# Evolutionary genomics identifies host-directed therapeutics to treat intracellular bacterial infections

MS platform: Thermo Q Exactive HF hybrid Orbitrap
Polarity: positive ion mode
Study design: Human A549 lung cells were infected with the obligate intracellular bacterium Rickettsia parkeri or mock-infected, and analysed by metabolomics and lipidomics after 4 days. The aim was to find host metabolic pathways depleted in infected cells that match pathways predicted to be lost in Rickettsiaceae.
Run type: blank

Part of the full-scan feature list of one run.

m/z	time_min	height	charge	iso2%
88.0757	7.37	9.9e5	-	-
209.9457	7.37	1.9e5	-	-
223.0746	7.37	1.7e5	-	-
74.0600	7.37	5.2e5	-	-
197.1674	7.38	7.5e4	-	-
138.0549	7.39	1.6e5	-	-
141.0737	7.39	1.6e5	-	-
196.1554	7.39	9.4e4	-	-
226.1233	7.41	4.9e5	1	-
208.1126	7.41	1.2e5	-	-
235.1809	7.42	1.5e5	-	-
89.0709	7.42	1.0e6	-	-
132.1150	7.42	1.1e5	-	-
88.0757	7.43	9.7e5	-	-
132.1018	7.43	4.8e5	-	-
214.1229	7.43	1.6e5	-	-
64.0159	7.44	1.2e6	1	-
159.0814	7.44	3.3e5	-	-
214.1119	7.44	8.4e4	-	-
148.1159	7.44	3.8e5	-	-
133.1335	7.44	1.5e5	-	-
142.0039	7.45	1.0e5	-	-
95.0491	7.46	3.7e5	1	-
222.1171	7.46	1.2e5	-	-
74.0600	7.46	4.3e5	-	-
269.0801	7.46	1.3e5	-	-
214.1482	7.46	1.3e5	-	-
100.0757	7.48	1.3e6	-	-
261.9172	7.48	1.4e5	-	-
196.1547	7.49	8.2e4	-	-
64.0159	7.51	1.2e6	-	-
89.0709	7.51	1.1e6	-	-
72.0444	7.51	6.0e5	-	-
214.0799	7.51	4.4e5	-	-
104.0706	7.51	1.3e5	-	-
167.0896	7.51	2.7e5	-	-
88.0757	7.52	9.7e5	-	-
381.8691	7.52	1.0e5	-	-
89.0709	7.53	1.1e6	-	-
80.9478	7.53	1.7e5	-	-
214.0666	7.53	8.4e4	-	-
109.0760	7.54	8.8e4	-	-
304.9258	7.54	8.0e4	-	-
100.0756	7.55	1.2e6	-	-
89.0709	7.55	1.1e6	-	-
90.9766	7.55	3.8e5	-	-
167.1072	7.55	2.0e5	-	-
212.9386	7.55	1.1e5	-	-
253.9649	7.55	1.1e5	-	-
529.9845	7.55	9.5e4	-	-
136.0757	7.55	9.4e4	-	-
89.0709	7.56	9.8e5	-	-
153.1274	7.56	2.7e5	-	-
141.0658	7.56	1.8e5	-	-
149.1112	7.56	1.6e5	-	-
92.0977	7.56	1.5e5	-	-
134.1195	7.56	9.0e4	-	-
146.0923	7.57	1.2e6	1	-
95.0491	7.59	3.5e5	-	-
214.1442	7.59	1.1e5	-	-
240.1056	7.59	9.2e4	-	-
150.0852	7.59	7.4e4	-	-
122.0811	7.60	1.2e6	1	-
241.1119	7.60	1.2e6	1	-
89.0709	7.60	1.2e6	-	-
136.0617	7.60	9.8e5	-	-
263.0940	7.60	1.8e5	-	-
508.0029	7.60	1.8e5	1	-
132.1019	7.60	4.6e5	-	-
428.0365	7.60	2.7e5	-	-
263.8994	7.60	9.7e4	-	-
109.0760	7.60	9.3e4	-	-
450.0183	7.61	1.6e5	-	-
82.9449	7.62	7.9e4	-	-
142.9480	7.62	1.2e6	-	-
74.0600	7.62	5.2e5	-	-
262.9069	7.62	1.9e5	-	-
126.0549	7.62	1.4e5	-	-
196.1610	7.62	1.3e5	-	-
90.0913	7.62	1.1e5	-	-
331.8867	7.62	9.6e4	-	-
160.1080	7.63	2.3e5	-	-
107.9668	7.63	1.0e5	-	-
162.9069	7.63	9.6e4	-	-
118.1226	7.64	2.3e5	-	-
164.9300	7.65	9.4e5	-	-
130.1590	7.65	8.1e5	1	-
129.1386	7.65	5.2e5	-	-
216.9226	7.65	3.6e5	-	-
232.9173	7.65	3.0e5	-	-
84.0808	7.65	1.5e5	-	-
204.2202	7.65	1.1e5	-	-
278.9229	7.65	1.0e5	-	-
243.9418	7.65	8.4e4	-	-
100.0757	7.65	1.2e6	-	-
80.1310	7.65	3.9e5	-	-
182.0898	7.65	1.4e5	-	-
97.0760	7.65	1.1e5	-	-
218.9197	7.65	8.8e4	-	-
170.1002	7.67	3.7e5	-	-
